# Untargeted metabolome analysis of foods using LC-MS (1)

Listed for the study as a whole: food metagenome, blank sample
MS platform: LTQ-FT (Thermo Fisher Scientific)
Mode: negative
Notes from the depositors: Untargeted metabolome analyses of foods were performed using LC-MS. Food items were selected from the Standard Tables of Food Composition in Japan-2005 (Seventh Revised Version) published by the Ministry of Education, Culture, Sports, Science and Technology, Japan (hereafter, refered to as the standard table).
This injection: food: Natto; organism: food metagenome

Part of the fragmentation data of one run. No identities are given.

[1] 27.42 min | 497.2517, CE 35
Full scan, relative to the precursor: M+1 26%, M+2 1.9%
peak_mz | Height
---: | ---:
189.078 | 0.12
207.146 | 0.21
215.209 | 0.12
251.170 | 1.00
252.122 | 0.12
263.184 | 0.17
435.344 | 0.17
461.329 | 0.12
479.286 | 0.94
480.382 | 0.30

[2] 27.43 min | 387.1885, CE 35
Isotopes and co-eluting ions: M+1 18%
peak_mz | Height
---: | ---:
127.962 | 0.10
145.058 | 0.05
238.193 | 0.08
241.233 | 0.23
256.200 | 0.28
258.276 | 0.03
342.356 | 0.04
343.363 | 0.23
357.411 | 0.08
369.303 | 1.00

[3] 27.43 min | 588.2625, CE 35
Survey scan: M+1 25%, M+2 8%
peak_mz | Height
---: | ---:
487.317 | 0.04
514.302 | 0.04
526.352 | 0.04
543.727 | 0.11
544.450 | 0.31
552.281 | 0.06
553.282 | 0.04
569.363 | 0.44
570.338 | 1.00
571.312 | 0.21

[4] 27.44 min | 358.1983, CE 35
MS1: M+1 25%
peak_mz | Height
---: | ---:
127.983 | 0.43
146.042 | 0.06
209.152 | 0.06
223.179 | 0.38
229.151 | 1.00
242.179 | 0.33
243.239 | 0.37
314.269 | 0.50
339.337 | 0.07
340.283 | 0.09

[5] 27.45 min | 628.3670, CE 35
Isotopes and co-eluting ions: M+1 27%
peak_mz | Height
---: | ---:
568.560 | 0.01
598.446 | 1.00
609.325 | 0.01
610.388 | 0.07

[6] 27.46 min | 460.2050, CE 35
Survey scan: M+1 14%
peak_mz | Height
---: | ---:
229.153 | 0.05
281.167 | 0.05
344.203 | 0.04
358.353 | 0.05
397.297 | 0.10
415.335 | 0.27
416.231 | 0.06
430.401 | 0.04
441.439 | 0.29
442.337 | 1.00

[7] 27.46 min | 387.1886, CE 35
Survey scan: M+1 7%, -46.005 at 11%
peak_mz | Height
---: | ---:
128.009 | 0.10
145.059 | 0.05
237.971 | 0.07
241.245 | 0.20
256.112 | 0.24
258.117 | 0.02
342.322 | 0.03
343.252 | 0.19
357.339 | 0.08
369.233 | 1.00

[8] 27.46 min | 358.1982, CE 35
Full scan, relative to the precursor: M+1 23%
peak_mz | Height
---: | ---:
127.910 | 0.51
209.086 | 0.08
211.231 | 0.06
223.104 | 0.47
229.180 | 1.00
242.227 | 0.41
243.189 | 0.37
314.224 | 0.41
339.383 | 0.08
340.401 | 0.08

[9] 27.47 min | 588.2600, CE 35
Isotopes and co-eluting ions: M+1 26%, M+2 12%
peak_mz | Height
---: | ---:
487.334 | 0.04
526.437 | 0.03
543.400 | 0.04
544.374 | 0.35
552.350 | 0.05
553.417 | 0.03
558.378 | 0.04
569.376 | 0.43
570.313 | 1.00
571.334 | 0.20

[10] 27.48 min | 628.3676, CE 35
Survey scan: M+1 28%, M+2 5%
peak_mz | Height
---: | ---:
568.498 | 0.01
598.443 | 1.00
609.288 | 0.01
610.411 | 0.09

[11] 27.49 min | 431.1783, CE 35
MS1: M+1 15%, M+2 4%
peak_mz | Height
---: | ---:
282.132 | 0.06
300.189 | 0.11
330.265 | 0.08
343.214 | 0.18
386.393 | 0.20
387.284 | 0.44
395.189 | 0.10
400.262 | 0.13
412.233 | 0.20
413.307 | 1.00

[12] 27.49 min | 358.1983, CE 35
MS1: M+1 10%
peak_mz | Height
---: | ---:
128.016 | 0.45
145.877 | 0.06
209.161 | 0.05
223.148 | 0.53
229.190 | 1.00
242.171 | 0.32
243.188 | 0.31
314.225 | 0.52
340.184 | 0.09
341.300 | 0.05

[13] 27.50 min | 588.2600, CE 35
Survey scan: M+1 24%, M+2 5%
peak_mz | Height
---: | ---:
514.299 | 0.05
526.405 | 0.04
543.634 | 0.05
544.308 | 0.37
546.483 | 0.04
552.322 | 0.07
553.311 | 0.04
569.339 | 0.44
570.342 | 1.00
571.440 | 0.21

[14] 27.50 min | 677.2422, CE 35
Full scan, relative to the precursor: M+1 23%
peak_mz | Height
---: | ---:
382.263 | 0.01
461.262 | 0.01
614.317 | 0.06
615.318 | 0.20
632.347 | 0.19
633.393 | 0.07
641.225 | 0.02
658.558 | 0.20
659.307 | 1.00

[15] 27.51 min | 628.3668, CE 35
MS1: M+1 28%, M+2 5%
peak_mz | Height
---: | ---:
568.463 | 0.01
584.462 | 0.01
598.452 | 1.00
609.366 | 0.02
610.383 | 0.11

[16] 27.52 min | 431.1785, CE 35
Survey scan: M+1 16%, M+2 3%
peak_mz | Height
---: | ---:
282.166 | 0.05
300.051 | 0.10
330.325 | 0.09
343.295 | 0.16
386.399 | 0.14
387.295 | 0.44
395.250 | 0.09
400.296 | 0.06
412.393 | 0.19
413.221 | 1.00

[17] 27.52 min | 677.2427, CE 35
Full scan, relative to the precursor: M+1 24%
peak_mz | Height
---: | ---:
426.322 | 0.01
614.290 | 0.04
615.298 | 0.17
632.320 | 0.16
633.368 | 0.07
641.362 | 0.01
659.158 | 1.00

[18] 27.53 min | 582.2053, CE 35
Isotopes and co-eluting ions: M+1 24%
peak_mz | Height
---: | ---:
295.281 | 0.03
322.238 | 0.04
463.353 | 0.02
467.432 | 0.02
520.389 | 0.02
546.503 | 0.06
547.268 | 0.25
563.538 | 0.18
564.275 | 1.00
565.410 | 0.05

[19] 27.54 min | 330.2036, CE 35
peak_mz | Height
---: | ---:
127.946 | 0.03
129.972 | 0.02
181.123 | 0.03
229.189 | 0.06
241.206 | 0.07
243.233 | 0.03
268.174 | 0.01
286.219 | 1.00
300.346 | 0.12
312.239 | 0.31

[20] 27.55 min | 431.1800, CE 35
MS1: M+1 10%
peak_mz | Height
---: | ---:
300.178 | 0.10
302.201 | 0.05
330.344 | 0.07
343.261 | 0.16
386.372 | 0.20
387.380 | 0.39
395.234 | 0.10
400.316 | 0.11
412.235 | 0.18
413.231 | 1.00

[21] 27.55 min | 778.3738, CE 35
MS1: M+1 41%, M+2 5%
peak_mz | Height
---: | ---:
585.427 | 0.23
629.417 | 0.12
647.529 | 0.11
673.430 | 0.08
690.359 | 0.09
691.466 | 0.16
704.508 | 0.17
734.388 | 1.00
748.454 | 0.22
760.311 | 0.37

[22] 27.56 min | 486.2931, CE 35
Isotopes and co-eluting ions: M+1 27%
peak_mz | Height
---: | ---:
238.202 | 0.04
241.197 | 0.05
244.235 | 0.05
337.234 | 0.04
355.254 | 0.16
370.392 | 0.04
371.369 | 0.05
381.273 | 0.06
442.307 | 0.05
468.371 | 1.00

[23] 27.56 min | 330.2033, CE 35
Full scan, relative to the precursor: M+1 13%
peak_mz | Height
---: | ---:
127.894 | 0.02
129.983 | 0.01
181.106 | 0.03
229.214 | 0.06
241.208 | 0.03
243.272 | 0.02
268.202 | 0.03
286.194 | 1.00
300.269 | 0.09
312.147 | 0.21

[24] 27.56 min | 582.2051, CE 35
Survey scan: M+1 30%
peak_mz | Height
---: | ---:
295.284 | 0.02
322.230 | 0.07
463.305 | 0.02
467.439 | 0.03
520.290 | 0.02
546.234 | 0.04
547.273 | 0.24
563.509 | 0.18
564.287 | 1.00
565.445 | 0.04

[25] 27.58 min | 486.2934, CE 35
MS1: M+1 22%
peak_mz | Height
---: | ---:
238.219 | 0.04
241.200 | 0.06
244.207 | 0.04
337.305 | 0.06
355.276 | 0.16
370.334 | 0.03
380.299 | 0.04
381.284 | 0.05
399.368 | 0.04
468.346 | 1.00

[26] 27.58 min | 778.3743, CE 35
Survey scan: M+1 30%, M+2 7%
peak_mz | Height
---: | ---:
585.391 | 0.16
629.452 | 0.11
647.541 | 0.08
690.451 | 0.10
691.438 | 0.15
704.492 | 0.18
716.473 | 0.06
734.393 | 1.00
748.412 | 0.20
760.536 | 0.19

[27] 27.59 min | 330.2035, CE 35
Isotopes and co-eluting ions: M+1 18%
peak_mz | Height
---: | ---:
127.987 | 0.01
229.230 | 0.07
241.159 | 0.02
243.165 | 0.02
268.164 | 0.02
286.190 | 1.00
300.297 | 0.08
312.165 | 0.13

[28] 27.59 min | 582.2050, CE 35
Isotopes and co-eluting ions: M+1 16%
peak_mz | Height
---: | ---:
322.206 | 0.08
463.264 | 0.02
467.548 | 0.03
520.419 | 0.02
529.163 | 0.02
546.345 | 0.05
547.333 | 0.26
563.499 | 0.18
564.292 | 1.00
565.393 | 0.02

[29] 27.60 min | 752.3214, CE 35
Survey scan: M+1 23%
peak_mz | Height
---: | ---:
352.252 | 0.07
524.406 | 0.12
619.439 | 0.08
637.343 | 0.27
704.457 | 0.06
716.430 | 0.13
717.466 | 0.19
722.307 | 0.11
734.313 | 1.00
735.408 | 0.44

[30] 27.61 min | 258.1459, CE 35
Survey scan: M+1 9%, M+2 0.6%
peak_mz | Height
---: | ---:
127.018 | 0.04
130.096 | 1.00
143.044 | 0.01
196.095 | 0.10
197.120 | 0.25
214.265 | 0.05
241.178 | 0.40

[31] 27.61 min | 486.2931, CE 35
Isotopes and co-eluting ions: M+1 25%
peak_mz | Height
---: | ---:
238.085 | 0.04
241.147 | 0.06
244.239 | 0.04
337.232 | 0.05
355.256 | 0.16
370.351 | 0.04
380.302 | 0.12
381.258 | 0.03
398.299 | 0.07
468.311 | 1.00

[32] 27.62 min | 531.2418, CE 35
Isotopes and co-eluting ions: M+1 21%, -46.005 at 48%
peak_mz | Height
---: | ---:
486.396 | 0.02
487.422 | 0.06
500.407 | 0.01
501.464 | 0.01
513.240 | 1.00

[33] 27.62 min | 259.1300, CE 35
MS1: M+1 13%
peak_mz | Height
---: | ---:
127.015 | 0.03
128.033 | 0.10
129.989 | 0.86
130.979 | 0.15
196.169 | 0.08
197.133 | 0.19
198.220 | 0.07
215.253 | 0.02
241.127 | 1.00
242.195 | 0.13

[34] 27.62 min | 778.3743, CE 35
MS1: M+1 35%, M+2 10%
peak_mz | Height
---: | ---:
585.347 | 0.17
629.592 | 0.07
647.453 | 0.09
690.342 | 0.12
691.338 | 0.14
704.429 | 0.17
716.403 | 0.06
734.394 | 1.00
748.455 | 0.22
760.309 | 0.21

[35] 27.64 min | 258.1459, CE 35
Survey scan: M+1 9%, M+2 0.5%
peak_mz | Height
---: | ---:
126.977 | 0.04
130.059 | 1.00
143.045 | 0.02
196.095 | 0.13
197.103 | 0.24
214.200 | 0.04
240.115 | 0.01
241.110 | 0.39

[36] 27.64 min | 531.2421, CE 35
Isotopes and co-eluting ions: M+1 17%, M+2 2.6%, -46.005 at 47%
peak_mz | Height
---: | ---:
486.326 | 0.02
487.435 | 0.06
500.329 | 0.01
501.414 | 0.01
513.226 | 1.00

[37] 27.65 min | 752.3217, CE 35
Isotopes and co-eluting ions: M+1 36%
peak_mz | Height
---: | ---:
399.325 | 0.07
524.376 | 0.18
637.365 | 0.37
680.429 | 0.07
704.306 | 0.08
716.332 | 0.09
717.402 | 0.35
722.433 | 0.15
734.369 | 1.00
735.334 | 0.61

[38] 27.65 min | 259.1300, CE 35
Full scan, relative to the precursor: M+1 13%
peak_mz | Height
---: | ---:
127.024 | 0.04
128.014 | 0.06
130.017 | 0.92
131.052 | 0.19
196.133 | 0.09
197.123 | 0.22
198.211 | 0.07
214.139 | 0.02
241.110 | 1.00
242.124 | 0.11

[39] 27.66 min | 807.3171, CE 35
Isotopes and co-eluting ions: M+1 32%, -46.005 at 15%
peak_mz | Height
---: | ---:
428.357 | 0.05
508.414 | 0.03
660.405 | 0.13
677.729 | 0.03
678.360 | 0.06
745.520 | 0.02
762.563 | 0.03
763.429 | 0.03
788.767 | 0.10
789.375 | 1.00

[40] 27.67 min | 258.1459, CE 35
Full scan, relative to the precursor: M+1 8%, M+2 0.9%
peak_mz | Height
---: | ---:
127.002 | 0.04
130.084 | 1.00
143.111 | 0.01
196.095 | 0.11
197.130 | 0.25
214.232 | 0.03
241.126 | 0.41

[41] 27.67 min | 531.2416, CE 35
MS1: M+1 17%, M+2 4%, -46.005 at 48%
peak_mz | Height
---: | ---:
486.452 | 0.02
487.453 | 0.06
495.296 | 0.01
512.621 | 0.09
513.304 | 1.00

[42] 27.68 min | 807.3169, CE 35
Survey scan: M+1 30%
peak_mz | Height
---: | ---:
379.330 | 0.01
428.288 | 0.03
508.300 | 0.03
642.321 | 0.01
660.398 | 0.12
678.236 | 0.10
745.288 | 0.02
763.497 | 0.02
771.464 | 0.01
789.332 | 1.00

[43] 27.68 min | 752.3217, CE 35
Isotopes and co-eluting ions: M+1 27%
peak_mz | Height
---: | ---:
352.248 | 0.07
524.326 | 0.17
619.422 | 0.11
637.344 | 0.33
680.365 | 0.07
716.388 | 0.07
717.366 | 0.33
722.406 | 0.14
734.328 | 1.00
735.439 | 0.50

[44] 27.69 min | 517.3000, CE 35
peak_mz | Height
---: | ---:
368.128 | 0.07
387.340 | 0.06
388.300 | 0.06
472.337 | 0.15
473.323 | 0.21
481.298 | 0.07
487.442 | 0.10
498.568 | 0.27
499.402 | 1.00
500.452 | 0.04

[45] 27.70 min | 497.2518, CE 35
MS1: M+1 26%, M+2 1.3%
peak_mz | Height
---: | ---:
189.162 | 0.10
207.178 | 0.19
215.182 | 0.09
233.172 | 0.07
251.130 | 0.88
262.292 | 0.06
263.270 | 0.12
435.395 | 0.18
461.290 | 0.14
479.283 | 1.00

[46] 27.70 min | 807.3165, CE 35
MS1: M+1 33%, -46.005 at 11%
peak_mz | Height
---: | ---:
299.304 | 0.01
428.251 | 0.04
508.349 | 0.02
642.331 | 0.02
660.366 | 0.09
677.748 | 0.02
678.416 | 0.08
745.612 | 0.02
762.482 | 0.02
789.307 | 1.00

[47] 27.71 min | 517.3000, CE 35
peak_mz | Height
---: | ---:
401.324 | 0.03
430.371 | 0.04
455.420 | 0.04
469.282 | 0.04
473.374 | 0.17
481.379 | 0.05
482.329 | 0.04
487.316 | 0.07
499.312 | 1.00
500.351 | 0.05

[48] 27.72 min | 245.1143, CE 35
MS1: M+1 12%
peak_mz | Height
---: | ---:
113.031 | 0.05
130.060 | 0.13
130.984 | 0.08
153.041 | 0.04
175.848 | 0.02
197.237 | 0.05
201.013 | 0.08
209.942 | 0.01
227.131 | 1.00
228.170 | 0.18

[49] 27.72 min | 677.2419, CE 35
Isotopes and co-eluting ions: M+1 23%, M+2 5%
peak_mz | Height
---: | ---:
426.265 | 0.01
614.563 | 0.05
615.346 | 0.18
632.325 | 0.13
633.367 | 0.05
641.316 | 0.01
658.417 | 0.10
659.319 | 1.00

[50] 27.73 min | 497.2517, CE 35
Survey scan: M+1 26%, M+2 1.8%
peak_mz | Height
---: | ---:
189.096 | 0.12
207.131 | 0.24
215.177 | 0.08
233.141 | 0.10
251.122 | 0.85
262.170 | 0.07
263.134 | 0.17
435.310 | 0.21
461.332 | 0.14
479.361 | 1.00

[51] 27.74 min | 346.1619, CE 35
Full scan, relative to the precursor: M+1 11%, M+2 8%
peak_mz | Height
---: | ---:
128.020 | 0.19
214.992 | 0.20
223.082 | 0.06
241.229 | 0.07
298.232 | 0.22
301.221 | 0.07
302.248 | 0.15
310.132 | 0.13
315.237 | 0.07
328.162 | 1.00

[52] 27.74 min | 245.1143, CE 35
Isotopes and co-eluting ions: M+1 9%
peak_mz | Height
---: | ---:
130.066 | 0.09
201.092 | 0.01
227.146 | 1.00
228.157 | 0.02

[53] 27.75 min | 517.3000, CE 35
peak_mz | Height
---: | ---:
368.239 | 0.03
388.217 | 0.03
402.284 | 0.03
425.262 | 0.04
472.173 | 0.11
473.357 | 0.21
482.305 | 0.03
487.383 | 0.07
499.247 | 1.00
500.217 | 0.03

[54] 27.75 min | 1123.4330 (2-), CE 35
peak_mz | Height
---: | ---:
619.369 | 0.13
925.497 | 0.12
1007.592 | 0.14
1025.629 | 0.13
1061.603 | 0.10
1079.327 | 0.19
1087.686 | 0.12
1105.547 | 1.00
1106.612 | 0.33
1999.606 | 0.34

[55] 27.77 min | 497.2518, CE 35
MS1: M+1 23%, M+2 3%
peak_mz | Height
---: | ---:
189.147 | 0.10
207.208 | 0.20
215.062 | 0.09
233.114 | 0.08
251.118 | 0.88
262.176 | 0.09
263.244 | 0.13
435.350 | 0.18
461.318 | 0.13
479.368 | 1.00

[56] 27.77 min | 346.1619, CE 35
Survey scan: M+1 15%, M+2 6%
peak_mz | Height
---: | ---:
127.982 | 0.22
215.083 | 0.19
223.159 | 0.07
241.243 | 0.06
298.125 | 0.21
301.242 | 0.04
302.125 | 0.12
310.152 | 0.17
315.214 | 0.05
328.155 | 1.00

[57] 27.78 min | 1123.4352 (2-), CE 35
peak_mz | Height
---: | ---:
1058.391 | 0.02
1060.692 | 0.03
1061.487 | 0.03
1078.651 | 0.03
1086.458 | 0.05
1104.601 | 0.20
1105.580 | 0.06
1976.271 | 1.00
1985.099 | 0.61
1997.104 | 0.16

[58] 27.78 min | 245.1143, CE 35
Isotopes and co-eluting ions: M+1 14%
peak_mz | Height
---: | ---:
112.878 | 0.02
130.052 | 0.11
130.956 | 0.01
197.082 | 0.02
200.109 | 0.02
201.147 | 0.05
213.051 | 0.01
215.097 | 0.04
227.063 | 1.00
228.186 | 0.05

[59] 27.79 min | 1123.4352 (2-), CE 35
peak_mz | Height
---: | ---:
801.445 | 0.04
1027.130 | 0.04
1061.781 | 0.04
1079.592 | 0.04
1087.474 | 0.04
1105.448 | 0.41
1106.785 | 0.09
1975.627 | 0.14
1983.386 | 0.05
1998.833 | 1.00

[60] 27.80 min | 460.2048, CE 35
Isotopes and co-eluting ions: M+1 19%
peak_mz | Height
---: | ---:
281.145 | 0.03
330.356 | 0.01
415.216 | 0.06
416.358 | 0.05
441.419 | 0.08
442.318 | 1.00
